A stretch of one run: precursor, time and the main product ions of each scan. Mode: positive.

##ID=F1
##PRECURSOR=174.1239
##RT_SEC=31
peak_mz    height [%]
174.123    100
132.006    14
125.059    9
137.060    7
117.939    7
145.105    7
150.016    7
103.053    6
116.974    6
136.048    6
143.082    6
87.043     5
92.901     4

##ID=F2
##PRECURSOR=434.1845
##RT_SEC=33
peak_mz    height [%]
434.187    100
245.000    8
374.167    7
169.097    6
287.028    6
234.072    5
254.182    5
129.102    4
201.067    4
192.911    4
297.217    4
272.138    4
428.101    4
198.161    4
204.100    4
120.083    4
241.063    4
273.051    4

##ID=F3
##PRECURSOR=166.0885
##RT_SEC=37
peak_mz    height [%]
120.080    100
166.086    58
84.960     39
143.995    32
87.046     11
162.009    10
138.087    10
120.047    9
121.082    9
153.046    9
125.961    8
121.064    7
150.093    7
141.979    6
124.991    6
113.042    6

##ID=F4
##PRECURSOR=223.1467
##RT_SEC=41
peak_mz    height [%]
223.146    100
116.073    15
163.122    12
206.011    11
201.057    10
149.135    10
195.022    9
205.168    9
101.059    8
119.052    8
123.090    8
179.084    8
163.077    7
124.092    7
196.110    6
207.054    6
206.081    5

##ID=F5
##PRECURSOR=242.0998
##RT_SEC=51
peak_mz    height [%]
242.104    100
173.058    9
138.098    9
142.929    9
184.071    9
160.942    7
168.103    7
224.086    7
156.076    5
179.078    4

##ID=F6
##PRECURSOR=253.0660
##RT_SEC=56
peak_mz    height [%]
253.067    100
233.057    14
251.081    12
181.921    12
165.026    11
126.100    10
140.072    8
182.909    8
229.006    8
185.083    7
81.033     7
217.194    7
156.989    7
207.044    6
208.146    6
213.023    6
248.039    6
149.042    5

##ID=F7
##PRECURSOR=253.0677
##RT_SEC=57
peak_mz    height [%]
253.066    100
104.105    15
226.050    11
169.936    9
201.078    9
177.068    8
233.059    8
131.071    8
127.113    7
146.062    7
159.068    7
163.019    7
91.039     7
234.172    7
110.061    6
121.103    6
151.108    6
166.053    5

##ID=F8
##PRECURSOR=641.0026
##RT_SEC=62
peak_mz    height [%]
641.009    100
340.932    45
534.992    43
219.018    42
605.053    41
634.261    41
289.755    39
269.931    38
229.925    35
454.015    35
542.020    32
263.043    31
434.813    31
579.889    30
268.983    28
429.175    28
328.943    27
423.723    27

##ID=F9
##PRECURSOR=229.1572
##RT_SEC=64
peak_mz    height [%]
173.121    100
166.063    94
173.061    92
146.964    83
181.945    69
119.977    65
158.958    65
209.938    62
84.081     54
142.969    52
186.947    46
213.083    42
122.060    40

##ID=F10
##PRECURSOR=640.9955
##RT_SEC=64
peak_mz    height [%]
602.020    100
533.018    38
583.002    33
195.983    32
516.589    32
602.830    32
604.649    32
638.010    32
185.954    31
542.013    31
211.007    30
249.907    30
479.990    27
255.000    26
420.020    26
230.895    25
493.097    24
568.719    24

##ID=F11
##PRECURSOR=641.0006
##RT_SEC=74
peak_mz    height [%]
641.007    100
602.018    50
542.955    47
369.341    31
610.100    29
603.019    25
515.027    23
120.978    22
581.591    22
265.942    21
450.436    20
467.409    19
613.882    19
165.029    18
344.782    18
516.373    18
425.980    17
265.903    14

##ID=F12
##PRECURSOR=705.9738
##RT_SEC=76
peak_mz    height [%]
644.008    100
602.016    18
705.980    17
645.013    11
246.917    10
686.978    10
375.135    9
603.015    9
373.983    9
622.020    8
582.014    8
392.819    7
589.942    7
238.109    7
522.000    7
266.033    6
643.931    6
260.864    5

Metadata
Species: Homo sapiens
Mass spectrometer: maXis impact HD
Method: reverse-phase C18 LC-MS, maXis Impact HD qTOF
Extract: 90% ethanol-water
Material: stool (fecal swab)
Title: American Gut Phase 1 - Metabolomics
Accession: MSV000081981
